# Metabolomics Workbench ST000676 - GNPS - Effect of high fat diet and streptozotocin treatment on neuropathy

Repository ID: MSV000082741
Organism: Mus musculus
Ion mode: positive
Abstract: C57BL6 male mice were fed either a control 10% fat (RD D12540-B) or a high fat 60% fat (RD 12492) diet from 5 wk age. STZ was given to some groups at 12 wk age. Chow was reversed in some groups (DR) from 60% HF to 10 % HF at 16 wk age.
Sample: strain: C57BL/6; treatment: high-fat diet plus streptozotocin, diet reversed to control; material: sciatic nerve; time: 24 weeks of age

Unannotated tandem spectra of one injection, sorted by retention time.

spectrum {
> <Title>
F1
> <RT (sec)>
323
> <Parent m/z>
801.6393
peak_mz	height
801.6378	1.00
219.1744	0.21
184.0730	0.13
739.4999	0.06
742.4650	0.03
540.4856	0.02
618.4738	0.02
503.2823	0.02
784.5175	0.02
724.5572	0.02
723.5285	0.02
739.5405	0.02
618.4492	0.02
686.6058	0.01
784.5375	0.01
741.4584	0.01
784.5720	0.01
701.5574	0.01
700.4988	0.01
124.9984	0.01
664.4709	0.01
783.6576	0.01
723.5071	0.01
505.2787	0.01
}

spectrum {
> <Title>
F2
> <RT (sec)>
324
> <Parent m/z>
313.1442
peak_mz	height
149.0219	1.00
91.0547	0.79
313.1451	0.45
205.0823	0.31
212.0923	0.09
271.9521	0.08
245.2446	0.07
239.0705	0.06
121.0259	0.04
128.0328	0.03
65.0418	0.03
295.2247	0.03
255.1802	0.03
119.0906	0.02
193.1517	0.02
}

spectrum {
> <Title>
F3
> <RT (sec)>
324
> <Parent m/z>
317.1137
peak_mz	height
317.1127	1.00
256.9660	0.13
300.1901	0.02
162.1301	0.02
257.2451	0.02
257.0188	0.02
300.2145	0.01
175.1474	0.01
}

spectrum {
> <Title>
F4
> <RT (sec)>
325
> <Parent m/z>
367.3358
peak_mz	height
88.1122	1.00
89.1152	0.34
367.3335	0.28
322.3112	0.07
88.0778	0.04
135.1111	0.03
271.2369	0.02
}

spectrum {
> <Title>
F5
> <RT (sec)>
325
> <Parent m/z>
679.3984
peak_mz	height
184.0725	1.00
185.0750	0.18
59.0624	0.10
621.3450	0.08
677.3441	0.03
}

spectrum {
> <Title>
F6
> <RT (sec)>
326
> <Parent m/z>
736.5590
peak_mz	height
678.5058	1.00
184.0732	0.14
595.4649	0.12
719.5425	0.04
282.2732	0.02
}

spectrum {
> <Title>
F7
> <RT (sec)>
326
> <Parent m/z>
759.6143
peak_mz	height
701.5554	1.00
759.6068	0.43
184.0726	0.23
574.4869	0.03
701.4877	0.03
}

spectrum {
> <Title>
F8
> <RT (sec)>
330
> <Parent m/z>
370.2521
peak_mz	height
353.3449	1.00
335.3306	0.22
353.3066	0.20
164.9548	0.19
162.9460	0.14
267.9845	0.11
88.1106	0.10
317.3243	0.08
135.1234	0.08
286.1731	0.07
269.1685	0.07
361.2452	0.07
111.1142	0.07
59.0620	0.06
361.2590	0.06
199.1457	0.06
325.3381	0.06
55.0568	0.05
123.1123	0.05
162.9568	0.04
157.0989	0.04
86.0689	0.04
148.1187	0.04
83.0823	0.04
147.1211	0.04
72.0809	0.04
267.9709	0.04
353.3715	0.03
}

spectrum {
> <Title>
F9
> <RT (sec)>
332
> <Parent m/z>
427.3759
peak_mz	height
427.3807	1.00
185.1169	0.75
315.2565	0.27
410.4033	0.17
139.1119	0.17
203.1322	0.09
297.2378	0.07
344.9944	0.07
341.1304	0.06
410.3686	0.06
105.0280	0.05
392.3508	0.05
121.0990	0.05
279.1588	0.04
324.3256	0.03
297.2522	0.03
95.0859	0.02
149.0987	0.02
}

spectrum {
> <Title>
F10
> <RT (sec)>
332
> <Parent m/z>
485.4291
peak_mz	height
485.4319	1.00
59.0622	0.22
450.4564	0.03
467.4681	0.03
468.4497	0.02
390.3727	0.02
265.2713	0.02
}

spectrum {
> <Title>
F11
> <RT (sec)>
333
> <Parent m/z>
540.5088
peak_mz	height
540.5014	1.00
59.0622	0.13
262.1137	0.03
523.4679	0.03
491.4453	0.02
487.4283	0.02
88.1119	0.01
261.1044	0.01
}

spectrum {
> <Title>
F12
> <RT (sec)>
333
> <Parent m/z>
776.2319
peak_mz	height
776.2315	1.00
371.1016	0.23
355.0666	0.21
445.1237	0.16
429.0868	0.10
741.1924	0.09
281.0509	0.08
503.1106	0.07
593.4587	0.06
223.0610	0.04
266.9947	0.04
519.1396	0.04
297.0791	0.04
341.0202	0.03
389.1122	0.03
184.0673	0.03
717.4333	0.02
340.2932	0.02
415.0368	0.02
341.0322	0.02
429.1212	0.02
590.5176	0.01
725.1708	0.01
591.5143	0.01
474.9944	0.01
340.9973	0.01
149.0441	0.01
741.1594	0.01
}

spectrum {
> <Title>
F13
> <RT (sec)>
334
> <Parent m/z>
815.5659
peak_mz	height
815.5618	1.00
219.1727	0.12
184.0710	0.06
728.5143	0.06
797.6393	0.05
630.5540	0.04
233.1874	0.04
798.5642	0.03
626.5114	0.03
806.4998	0.02
757.4642	0.02
632.5262	0.02
635.5551	0.01
617.5344	0.01
728.4615	0.01
661.6161	0.01
757.5283	0.01
635.5907	0.01
798.5361	0.01
370.3284	0.01
599.5094	0.01
185.0729	0.01
}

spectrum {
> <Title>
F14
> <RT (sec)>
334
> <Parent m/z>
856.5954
peak_mz	height
671.5010	1.00
579.5200	0.33
769.4686	0.32
207.9978	0.30
649.5198	0.27
71.0644	0.20
697.6131	0.14
392.2999	0.14
579.5524	0.11
184.0785	0.10
791.5706	0.10
769.4904	0.10
853.8326	0.08
839.5787	0.08
626.5265	0.07
184.0664	0.07
578.5386	0.06
}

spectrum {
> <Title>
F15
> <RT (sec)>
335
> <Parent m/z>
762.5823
peak_mz	height
704.5212	1.00
762.5847	0.95
184.0727	0.19
621.4895	0.14
577.5115	0.12
}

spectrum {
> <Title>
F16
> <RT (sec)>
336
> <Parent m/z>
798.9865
peak_mz	height
391.2858	1.00
149.0240	0.26
613.5022	0.22
392.2837	0.13
279.1602	0.12
261.1515	0.09
167.0331	0.07
391.3155	0.06
613.5279	0.05
780.6250	0.04
184.0771	0.03
408.4112	0.03
}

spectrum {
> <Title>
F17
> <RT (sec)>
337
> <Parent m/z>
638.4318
peak_mz	height
621.3106	1.00
638.4288	0.85
509.1839	0.21
565.2466	0.16
88.1126	0.15
335.1754	0.05
453.1219	0.04
279.1112	0.04
271.2065	0.04
223.0500	0.03
}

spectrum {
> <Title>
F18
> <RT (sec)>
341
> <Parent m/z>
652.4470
peak_mz	height
652.4488	1.00
635.3669	0.20
102.1278	0.18
551.3250	0.05
301.1401	0.03
439.2038	0.02
617.5156	0.02
495.2610	0.02
101.1052	0.01
635.3145	0.01
594.3558	0.01
599.5233	0.01
184.0731	0.01
617.3180	0.01
617.5581	0.01
342.3069	0.01
133.0658	0.01
}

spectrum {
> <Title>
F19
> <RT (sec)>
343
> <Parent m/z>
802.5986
peak_mz	height
219.1734	1.00
220.1768	0.52
785.5283	0.30
729.4636	0.04
203.1418	0.02
743.4656	0.02
}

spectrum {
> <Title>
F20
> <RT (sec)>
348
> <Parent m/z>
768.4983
peak_mz	height
579.5236	1.00
625.5142	0.49
709.4175	0.34
751.5367	0.24
578.5216	0.24
577.5151	0.19
184.0713	0.12
627.5316	0.07
709.4795	0.05
766.0770	0.03
585.4225	0.03
339.2857	0.03
415.2514	0.03
653.5657	0.02
162.9520	0.02
}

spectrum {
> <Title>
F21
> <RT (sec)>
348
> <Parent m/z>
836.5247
peak_mz	height
651.5333	1.00
695.5039	0.21
}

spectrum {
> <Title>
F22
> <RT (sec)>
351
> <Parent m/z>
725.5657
peak_mz	height
707.5627	1.00
666.4806	0.88
599.5055	0.74
542.4897	0.47
545.5117	0.35
563.5228	0.12
527.4883	0.12
313.2756	0.12
264.2724	0.08
265.2662	0.08
262.2467	0.06
263.2504	0.06
527.5267	0.06
447.3761	0.04
}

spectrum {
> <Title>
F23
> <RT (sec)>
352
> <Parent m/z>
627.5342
peak_mz	height
627.5345	1.00
341.3046	0.14
497.4128	0.12
609.4673	0.05
420.3847	0.02
625.5389	0.01
203.1786	0.01
395.3134	0.01
269.2284	0.01
267.2675	0.01
}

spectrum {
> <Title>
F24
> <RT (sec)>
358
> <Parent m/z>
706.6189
peak_mz	height
184.0726	1.00
185.0753	0.38
186.0771	0.31
688.5718	0.05
187.0795	0.05
704.3182	0.04
124.9991	0.03
}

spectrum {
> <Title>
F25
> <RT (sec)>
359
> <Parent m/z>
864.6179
peak_mz	height
679.5660	1.00
806.5706	0.46
184.0722	0.04
}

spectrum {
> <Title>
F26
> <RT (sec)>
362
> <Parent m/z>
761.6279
peak_mz	height
703.5751	1.00
184.0721	0.54
576.5067	0.21
620.5332	0.12
185.0751	0.05
604.5372	0.03
575.5002	0.02
}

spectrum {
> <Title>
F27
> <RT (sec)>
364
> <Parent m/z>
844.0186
peak_mz	height
844.0195	1.00
184.0725	0.39
659.5979	0.33
627.5380	0.27
651.5363	0.14
653.5524	0.12
787.4654	0.12
785.4539	0.12
628.5323	0.11
763.4593	0.11
826.6785	0.10
603.5380	0.09
756.5507	0.09
689.6458	0.08
825.6646	0.07
785.5811	0.07
808.6812	0.07
361.2788	0.06
825.7004	0.06
367.1953	0.06
507.2162	0.05
789.4609	0.05
362.2762	0.05
788.4608	0.05
652.5223	0.05
652.5547	0.05
503.2986	0.05
646.6220	0.04
}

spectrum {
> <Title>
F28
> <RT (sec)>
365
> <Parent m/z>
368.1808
peak_mz	height
102.0893	1.00
350.1801	0.82
205.1926	0.63
199.9666	0.16
}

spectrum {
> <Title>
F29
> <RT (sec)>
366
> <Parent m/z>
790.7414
peak_mz	height
605.5417	1.00
369.3518	0.19
604.5359	0.18
184.0723	0.18
732.5521	0.14
603.5346	0.13
649.5146	0.10
404.3870	0.09
707.5510	0.03
}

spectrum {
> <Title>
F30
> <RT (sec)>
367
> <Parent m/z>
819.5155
peak_mz	height
184.0713	1.00
603.5336	0.56
761.5823	0.38
603.5627	0.17
732.5554	0.14
634.5875	0.14
185.0770	0.10
739.6190	0.09
627.5360	0.08
761.6284	0.08
759.4802	0.08
706.5257	0.07
678.5518	0.06
807.5789	0.05
802.5514	0.05
706.5638	0.05
450.2991	0.05
}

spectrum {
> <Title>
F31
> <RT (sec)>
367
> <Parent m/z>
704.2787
peak_mz	height
184.0724	1.00
185.0752	0.13
686.5686	0.03
124.9987	0.02
}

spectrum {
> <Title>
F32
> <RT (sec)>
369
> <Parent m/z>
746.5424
peak_mz	height
339.2885	1.00
385.2726	0.83
362.2467	0.42
605.4937	0.41
184.0731	0.38
310.2767	0.13
687.4268	0.13
549.4730	0.10
567.4825	0.09
728.4969	0.09
185.0756	0.09
728.5588	0.09
408.2556	0.08
508.2790	0.06
311.2633	0.06
286.2490	0.06
361.2721	0.06
683.5577	0.06
337.2796	0.06
566.5146	0.06
561.5117	0.05
264.2662	0.05
436.2747	0.05
386.2532	0.04
186.0757	0.04
549.5001	0.04
}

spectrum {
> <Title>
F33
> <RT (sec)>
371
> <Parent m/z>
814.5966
peak_mz	height
629.5493	1.00
673.5197	0.21
756.5493	0.07
628.5369	0.03
184.0718	0.03
627.5361	0.02
}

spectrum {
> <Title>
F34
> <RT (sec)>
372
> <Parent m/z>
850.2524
peak_mz	height
850.2543	1.00
355.0699	0.25
371.0998	0.19
665.5493	0.15
732.5538	0.15
445.1202	0.14
815.2171	0.13
429.0876	0.10
341.0180	0.07
281.0496	0.06
503.1063	0.04
651.5353	0.04
763.4485	0.03
184.0720	0.02
266.9979	0.02
519.1363	0.02
223.0630	0.02
577.5165	0.02
297.0811	0.02
577.1245	0.02
221.0858	0.01
389.1105	0.01
587.5403	0.01
799.1716	0.01
790.4944	0.01
590.5726	0.01
733.5714	0.01
207.0313	0.01
}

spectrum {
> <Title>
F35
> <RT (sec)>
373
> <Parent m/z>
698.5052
peak_mz	height
698.5100	1.00
681.4695	0.50
311.2565	0.26
557.4927	0.13
388.2625	0.13
119.0851	0.07
339.2907	0.04
547.3972	0.02
360.2297	0.02
309.2422	0.02
434.2646	0.01
390.2775	0.01
413.3266	0.01
}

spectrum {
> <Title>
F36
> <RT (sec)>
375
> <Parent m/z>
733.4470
peak_mz	height
184.0724	1.00
185.0748	0.44
731.2199	0.15
124.9994	0.08
86.0971	0.03
497.3387	0.03
550.4894	0.02
}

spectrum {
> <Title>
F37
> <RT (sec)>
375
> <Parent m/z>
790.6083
peak_mz	height
732.5534	1.00
605.5434	0.38
649.5181	0.20
184.0728	0.14
604.5364	0.06
603.5352	0.04
}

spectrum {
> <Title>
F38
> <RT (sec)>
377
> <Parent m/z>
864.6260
peak_mz	height
806.5696	1.00
679.5651	0.20
184.0721	0.09
}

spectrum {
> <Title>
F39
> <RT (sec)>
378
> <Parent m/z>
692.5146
peak_mz	height
551.4938	1.00
692.5148	0.86
550.4914	0.18
577.5199	0.16
549.4884	0.10
}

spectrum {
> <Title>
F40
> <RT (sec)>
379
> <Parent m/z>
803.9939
peak_mz	height
184.0733	1.00
618.5526	0.73
621.4882	0.58
745.4734	0.38
604.5382	0.25
786.5555	0.17
782.5743	0.14
783.5748	0.13
617.5612	0.12
785.6468	0.11
782.5458	0.09
745.5045	0.09
688.6463	0.08
783.5383	0.08
587.5496	0.07
605.6080	0.07
733.5538	0.07
413.2690	0.07
758.5765	0.07
603.5497	0.06
623.6232	0.06
784.5810	0.06
640.6074	0.04
619.5886	0.04
599.4991	0.04
587.5285	0.04
787.4966	0.04
745.5423	0.03
}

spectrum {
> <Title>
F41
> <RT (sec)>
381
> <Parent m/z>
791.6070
peak_mz	height
606.5525	1.00
605.5496	0.31
650.5216	0.10
733.5585	0.04
604.6204	0.02
352.2839	0.02
}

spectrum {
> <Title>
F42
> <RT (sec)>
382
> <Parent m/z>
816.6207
peak_mz	height
758.5696	1.00
631.5626	0.31
184.0723	0.13
675.5342	0.04
630.5554	0.02
}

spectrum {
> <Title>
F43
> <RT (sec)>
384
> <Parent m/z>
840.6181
peak_mz	height
655.5661	1.00
699.5357	0.75
782.5714	0.53
184.0727	0.05
}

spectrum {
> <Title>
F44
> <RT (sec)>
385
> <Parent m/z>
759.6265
peak_mz	height
184.0721	1.00
185.0746	0.44
757.1528	0.17
124.9990	0.08
86.0970	0.03
497.3416	0.03
576.5038	0.03
184.9608	0.02
496.3393	0.02
}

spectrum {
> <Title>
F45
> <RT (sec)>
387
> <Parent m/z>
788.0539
peak_mz	height
603.5319	1.00
184.0731	0.10
}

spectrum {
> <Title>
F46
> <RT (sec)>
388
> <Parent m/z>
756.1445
peak_mz	height
738.5895	1.00
184.0721	0.88
558.5250	0.35
576.5319	0.21
731.5861	0.20
738.6277	0.15
753.5969	0.14
572.4828	0.14
262.2561	0.11
600.4957	0.10
576.5607	0.10
732.5513	0.07
558.4921	0.06
601.4904	0.06
560.5488	0.06
185.0734	0.05
594.5667	0.05
250.2502	0.05
735.5019	0.05
573.5034	0.04
754.1835	0.04
754.5422	0.03
737.5914	0.03
696.4460	0.03
696.4982	0.03
546.5113	0.03
594.5450	0.03
296.2963	0.03
}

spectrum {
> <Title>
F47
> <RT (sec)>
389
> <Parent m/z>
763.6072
peak_mz	height
763.5981	1.00
184.0717	0.12
578.5239	0.09
622.5070	0.03
185.0759	0.02
606.5494	0.01
746.6108	0.01
186.0757	0.01
577.5223	0.01
584.5624	0.01
728.6014	0.01
606.5769	0.01
}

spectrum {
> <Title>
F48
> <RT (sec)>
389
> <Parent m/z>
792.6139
peak_mz	height
607.5564	1.00
606.5535	0.25
605.5502	0.18
651.5284	0.15
}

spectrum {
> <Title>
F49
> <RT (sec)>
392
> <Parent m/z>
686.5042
peak_mz	height
686.5142	1.00
299.2589	0.13
311.2603	0.10
391.2875	0.09
388.2617	0.08
545.4953	0.08
297.2429	0.07
376.2593	0.06
390.2779	0.05
279.1588	0.04
537.4831	0.03
149.0201	0.03
362.2462	0.02
378.2794	0.02
413.2781	0.02
651.5435	0.02
523.4598	0.02
434.2688	0.02
441.3247	0.02
309.2315	0.02
205.0842	0.01
523.4805	0.01
167.0351	0.01
668.5312	0.01
184.0746	0.01
313.2754	0.01
285.2404	0.01
323.2564	0.01
}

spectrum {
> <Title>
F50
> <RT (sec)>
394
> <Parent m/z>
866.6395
peak_mz	height
681.5844	1.00
808.5844	0.64
184.0725	0.06
725.5596	0.03
}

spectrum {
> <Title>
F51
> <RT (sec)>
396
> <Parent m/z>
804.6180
peak_mz	height
746.5710	1.00
605.5446	0.21
184.0728	0.12
619.5594	0.03
}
